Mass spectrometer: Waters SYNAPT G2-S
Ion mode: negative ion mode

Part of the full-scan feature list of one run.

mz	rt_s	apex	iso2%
313.160	779	8.3e2	-
338.862	779	3.1e2	-
134.061	779	2.5e2	-
351.217	787	5.5e2	-
349.907	787	5.0e2	-
558.791	787	4.7e2	-
512.915	787	2.7e2	-
596.872	787	2.3e2	-
135.894	791	5.9e2	-
364.863	791	4.9e2	-
307.192	791	4.2e2	-
644.748	791	2.6e2	-
296.868	791	2.4e2	-
694.763	795	1.1e3	-
196.945	795	1.0e3	-
736.737	795	9.9e2	-
778.722	795	8.8e2	-
432.849	795	8.6e2	-
668.746	795	8.4e2	-
722.765	795	7.7e2	-
212.909	795	7.2e2	-
280.906	795	7.0e2	-
125.928	795	6.6e2	-
401.907	795	6.3e2	-
806.725	795	6.2e2	-
848.712	795	6.1e2	-
846.704	795	6.1e2	-
799.785	795	5.4e2	-
418.875	795	5.2e2	-
502.835	795	4.9e2	-
710.737	795	4.9e2	-
670.751	795	4.4e2	-
350.888	795	4.2e2	-
392.873	795	4.0e2	-
848.752	795	4.0e2	-
324.887	795	3.7e2	-
811.744	795	3.4e2	-
714.822	795	3.0e2	-
337.202	795	2.5e2	-
542.819	799	1.1e3	-
